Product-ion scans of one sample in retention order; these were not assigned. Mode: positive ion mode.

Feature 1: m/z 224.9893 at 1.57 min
135.9997:4  154.0102:6  163.9945:10  190.9885:5  191.9895:34  201.9737:5  218.9835:10  219.9846:100

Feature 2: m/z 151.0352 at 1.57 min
88.9908:5  100.0248:2  102.0223:39  107.0012:30  108.9614:4  112.0064:3  118.0350:2  120.0326:32  125.0114:15  129.0205:3  130.0167:100  148.0271:43

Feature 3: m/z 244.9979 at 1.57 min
74.0824:3  80.9748:3  84.0815:12  84.9603:5  88.9533:7  116.9666:3  124.9742:4  190.9886:9  193.9881:7  209.9322:5  220.9819:10  221.9306:100  221.9507:4  221.9820:43  235.0148:10  239.9389:9  239.9594:7

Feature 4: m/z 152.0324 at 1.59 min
86.9932:2  87.9939:5  100.0248:12  101.0255:35  105.0037:13  106.0044:30  107.9602:28  111.0097:3  118.0352:9  119.0360:31  123.0141:6  124.0148:15  125.9707:2  128.0194:19  129.0205:100  146.0298:8  147.0310:41

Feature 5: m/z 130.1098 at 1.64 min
70.0660:4  84.0451:4  84.0815:100  84.9603:2  88.9532:11  102.0223:3  106.9635:5  107.0012:3  120.0326:2  124.9739:4

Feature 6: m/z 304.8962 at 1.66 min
56.8920:4  75.8929:4  90.0320:4  90.9773:5  92.0089:5  106.9513:11  118.1280:4  122.9254:7  129.1024:7  191.0766:73  214.9380:15  237.0695:100  240.9176:6  250.9799:6  256.7386:6  258.9279:20  291.3172:5

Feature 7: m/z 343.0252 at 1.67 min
50.0245:5  90.9772:52  183.1107:33  191.0765:22  206.9553:7  207.0507:100  274.9417:10

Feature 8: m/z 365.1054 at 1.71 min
87.9438:6  90.9771:15  164.9298:32  177.9225:6  196.8786:8  198.0872:6  199.9908:8  200.0412:18  219.0831:17  288.8594:11  365.1038:100

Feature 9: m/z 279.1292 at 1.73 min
80.9486:12  87.9047:7  109.0108:7  149.0231:16  152.0683:16  158.9219:18  164.9303:56  165.8010:7  180.9040:100  222.9197:13  250.9154:23

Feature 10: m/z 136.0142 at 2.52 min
70.8775:4  81.0093:11  91.0548:100  106.8815:5  119.0495:62  131.0191:19

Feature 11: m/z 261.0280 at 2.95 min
69.0707:6  82.1003:3  83.9346:3  86.0971:100  130.0504:4  146.9962:3  148.0605:17  174.9918:15  193.0018:41  211.0127:5

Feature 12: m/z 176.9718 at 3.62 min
71.9411:3  75.8733:4  76.0668:3  105.1340:3  132.0447:9  132.0809:10  160.0756:100

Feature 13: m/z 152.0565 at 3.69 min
78.9654:4  107.9598:11  152.0566:100

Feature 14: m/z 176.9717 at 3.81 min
115.0811:2  118.0656:3  130.0653:2  132.0445:6  132.0806:11  160.0756:100

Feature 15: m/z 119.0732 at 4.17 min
55.9476:6  65.9582:7  69.0556:8  73.0850:9  91.0548:18  102.0718:7  119.0736:100

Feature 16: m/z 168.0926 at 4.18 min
120.0811:10  121.0845:100  122.0877:10  123.0913:27  141.1278:4  152.0677:5

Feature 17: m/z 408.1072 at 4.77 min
55.0206:4  90.9485:10  108.9588:7  116.8388:5  134.9744:9  180.0079:19  189.9925:20  203.9718:6  208.0027:100  232.0020:34  250.0128:21  290.0438:31  314.2262:5

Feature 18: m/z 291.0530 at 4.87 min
55.0552:16  90.9486:17  93.0123:7  108.9586:13  116.9628:7  130.9791:20  132.9582:33  134.9736:11  148.9895:78  150.9687:100  152.9990:12  165.9464:7  167.0002:7  168.9799:11  172.9900:11  191.0000:69  192.9792:10  208.0025:13  209.0079:28  215.0002:56  233.0105:81  251.0180:10

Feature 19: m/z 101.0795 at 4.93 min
53.0395:2  55.0552:100  59.0500:33  83.0498:20  101.0793:18

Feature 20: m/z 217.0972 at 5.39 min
54.0219:4  100.0855:4  145.0761:14  154.1669:4  199.0144:19  199.9009:4  217.0970:100

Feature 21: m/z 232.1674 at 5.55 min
55.0552:6  56.0585:3  72.0816:100  73.0849:51  86.0971:43  87.1003:32  132.1017:6  133.1057:5  186.1683:5

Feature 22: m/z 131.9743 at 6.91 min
62.9299:2  69.0707:4  70.0619:2  70.0674:2  72.0816:3  80.9942:2  86.0970:100  90.9038:20  97.0097:3  99.0037:5  108.9147:3  111.8425:3  121.9668:5  122.0193:12  126.9246:7  126.9610:3  131.9747:5

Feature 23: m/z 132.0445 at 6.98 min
62.9300:4  69.0706:3  86.0971:100  90.9040:19  92.0123:3  99.0038:6  121.9666:4  122.0197:7  126.9244:4  132.0445:34

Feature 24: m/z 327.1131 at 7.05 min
57.0708:100  67.0550:6  73.0231:5  92.0116:6  111.0530:6  111.8677:5  122.9422:5  127.1119:21  164.0931:97  276.1662:5

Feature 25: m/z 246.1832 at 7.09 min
69.0707:6  70.0741:4  86.0971:100  87.1003:68  132.1017:3  133.1053:3  200.1834:2

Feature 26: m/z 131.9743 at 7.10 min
62.9297:2  72.9380:4  86.0971:100  90.9039:21  90.9483:4  97.0099:8  99.0032:3  108.9144:3  113.9641:4  121.9662:4  122.0199:5  125.9614:3  126.9245:5  131.9743:3

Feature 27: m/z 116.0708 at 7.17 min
56.0585:4  59.0500:9  60.0534:7  69.0707:23  70.0659:87  70.0740:100  74.0128:3  74.0688:4  74.9383:16  88.0764:4  92.0106:5  92.9487:28  93.0373:4  98.0687:8  98.0972:4  99.8552:3  110.9587:13  116.0708:37

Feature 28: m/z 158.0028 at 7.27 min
53.9842:2  68.9349:2  83.8939:3  97.0081:36  106.9924:14  113.8699:3  125.0027:100  130.0651:5

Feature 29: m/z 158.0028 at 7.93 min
53.9920:2  78.9977:3  97.0081:35  103.8504:3  106.9922:14  125.0026:100

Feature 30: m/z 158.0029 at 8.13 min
58.9164:2  97.0080:34  106.9926:14  125.0026:100  134.9370:3

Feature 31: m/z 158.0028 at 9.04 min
51.0522:2  53.9815:3  54.9204:2  62.9496:2  85.9251:3  97.0080:34  98.8515:3  106.9921:13  125.0025:100  158.0035:4

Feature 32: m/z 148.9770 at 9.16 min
51.0364:13  65.0394:26  65.9975:11  88.9087:14  93.0341:14  121.0286:100  121.0378:14  131.0325:18

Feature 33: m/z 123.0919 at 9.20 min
72.9379:4  90.9482:5  95.0496:100  105.0448:2  108.9586:5  123.0918:13

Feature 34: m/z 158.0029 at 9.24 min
54.0648:3  56.9781:3  59.9416:3  78.9976:4  97.0082:38  106.9923:16  125.0026:100

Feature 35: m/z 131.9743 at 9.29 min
62.9299:6  69.0706:4  72.9381:5  75.8752:4  81.0853:3  86.0970:100  90.9037:28  90.9478:3  92.0124:3  99.0038:5  108.9140:8  108.9588:4  121.9665:4  122.0193:12  125.9605:5  126.9248:8

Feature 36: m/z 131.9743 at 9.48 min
62.9299:6  69.0707:5  75.9126:4  80.9791:4  81.9602:4  86.0971:100  90.9038:28  90.9480:4  92.0116:4  99.0034:6  108.9141:5  108.9590:6  113.9640:5  121.9660:6  122.0191:11  126.9249:10  131.9742:5

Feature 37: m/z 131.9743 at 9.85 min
62.9300:6  72.9214:3  72.9377:4  75.8739:4  79.0800:3  86.0971:100  88.0049:5  90.9037:31  90.9486:4  92.0126:4  97.0100:12  98.0075:9  99.0037:4  108.9141:8  108.9588:6  113.9639:6  121.9666:12  122.0194:6  125.9607:4  126.9248:6

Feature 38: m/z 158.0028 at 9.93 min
76.9900:2  97.0081:35  100.9883:3  106.9924:15  125.0025:100

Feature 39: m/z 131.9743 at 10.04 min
62.9299:6  69.0708:4  72.0813:4  86.0971:100  90.9039:29  90.9480:4  92.0117:5  97.0103:6  108.9143:8  121.9663:6  122.0194:7  126.9244:7  131.9747:4

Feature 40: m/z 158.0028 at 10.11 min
70.0741:4  76.0405:3  78.9980:4  86.0968:4  97.0080:36  98.0609:3  106.9923:18  125.0026:100  138.8433:2

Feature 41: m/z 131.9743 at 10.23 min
51.0321:3  62.9298:6  63.0521:4  72.0814:4  72.9379:3  86.0971:100  90.9039:34  97.0098:5  98.0076:5  99.0041:6  108.9144:4  113.9629:5  121.9668:10  122.0194:7  126.9244:12

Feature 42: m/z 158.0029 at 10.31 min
74.9016:3  97.0080:35  104.0002:3  106.9925:19  125.0026:100

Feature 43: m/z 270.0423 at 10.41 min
63.8894:5  84.0816:5  211.0052:8  229.0161:20  247.0263:100  265.0359:11

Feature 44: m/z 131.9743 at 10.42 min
62.9299:6  69.0705:4  72.0814:4  79.9291:3  86.0971:100  88.0207:3  90.9041:17  97.0098:7  99.0037:5  121.9663:7  122.0196:15  126.9249:4

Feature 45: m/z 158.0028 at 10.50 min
84.0892:3  92.0103:4  97.0081:35  106.9922:14  123.0937:3  125.0025:100

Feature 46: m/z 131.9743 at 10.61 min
57.0025:4  86.0971:100  90.9040:40  90.9481:5  92.0102:7  97.0100:7  98.0084:4  99.0038:7  107.0258:8  108.9146:7  121.9669:8  122.0195:9  126.9243:6

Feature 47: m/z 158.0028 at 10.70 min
91.9499:3  97.0081:38  106.9922:11  125.0026:100  127.9951:3

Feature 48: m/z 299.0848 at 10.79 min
132.1208:5  137.9953:4  176.0123:5  211.1232:5  213.0484:12  223.9886:4  226.2495:4  255.0942:58  299.0846:100

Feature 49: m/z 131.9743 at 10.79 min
62.9299:5  72.0816:4  83.0844:4  86.0971:100  90.9038:30  97.0098:15  98.0078:5  99.0038:11  100.0240:5  106.0149:6  108.9138:6  115.9647:5  121.9665:14  122.0195:19  125.9617:4  126.9246:7

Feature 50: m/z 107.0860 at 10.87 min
70.9202:3  79.0549:100  91.0548:28  105.0702:16  107.0858:61

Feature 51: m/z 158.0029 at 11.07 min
59.0830:2  71.0712:3  71.0756:2  78.9979:4  97.0082:32  106.9924:12  113.0597:3  125.0026:100  130.0657:4  131.9177:3  144.0440:3

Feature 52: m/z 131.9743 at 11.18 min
50.0463:3  62.9298:5  72.0815:4  72.9378:4  86.0971:100  88.0049:8  90.9038:31  90.9482:6  97.0099:16  98.0077:9  99.0040:6  108.9141:5  113.9638:4  121.9666:5  122.0194:8  126.9245:10

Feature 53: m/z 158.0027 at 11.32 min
97.0080:40  106.9923:15  125.0026:100  149.8996:3

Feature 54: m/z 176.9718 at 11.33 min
89.0393:9  92.0076:2  92.0128:3  117.0337:35  134.0358:4  135.0438:6  145.0284:100  146.0498:3  149.0594:23

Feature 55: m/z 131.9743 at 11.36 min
56.0102:3  62.9300:4  86.0971:100  88.0051:8  90.9038:27  97.0100:15  98.0077:6  108.9145:4  115.9647:5  119.0218:3  121.9665:11  122.0195:11  126.9245:8

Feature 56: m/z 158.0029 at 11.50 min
87.0557:3  97.0081:32  105.9553:3  106.9924:13  125.0026:100

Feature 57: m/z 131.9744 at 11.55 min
62.9300:6  69.0707:8  86.0971:100  90.9039:33  90.9485:5  97.0096:10  99.0037:6  108.9144:7  113.9639:4  121.9660:7  122.0193:13  126.9247:8  131.9746:5

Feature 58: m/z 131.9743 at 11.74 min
62.9299:6  69.0707:4  72.9378:6  73.9618:3  76.9434:4  86.0970:100  88.0047:8  89.0024:5  90.9038:30  97.0099:14  98.0077:13  100.0247:4  106.0153:4  108.9144:9  115.9642:5  121.9667:8  122.0197:9  126.9247:12  128.9913:4

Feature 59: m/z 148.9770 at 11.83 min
63.0420:17  82.9300:16  121.0285:100  121.0392:27

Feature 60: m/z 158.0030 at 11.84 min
76.9671:3  92.0122:4  97.0081:40  103.0569:3  106.9924:12  125.0026:100

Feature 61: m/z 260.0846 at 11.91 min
87.0751:16  89.0606:4  114.1533:5  129.0328:7  178.1154:9  179.1228:76  213.0835:100  214.0921:14  216.0831:10  260.0851:17

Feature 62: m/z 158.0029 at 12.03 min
56.9911:2  97.0081:31  106.9921:13  125.0027:100

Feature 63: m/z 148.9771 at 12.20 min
121.0287:100  121.0376:13  121.0390:14  146.1017:14

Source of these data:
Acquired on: Q Exactive
Method: iterative inclusion list acquisition
Material: sewage sludge
Data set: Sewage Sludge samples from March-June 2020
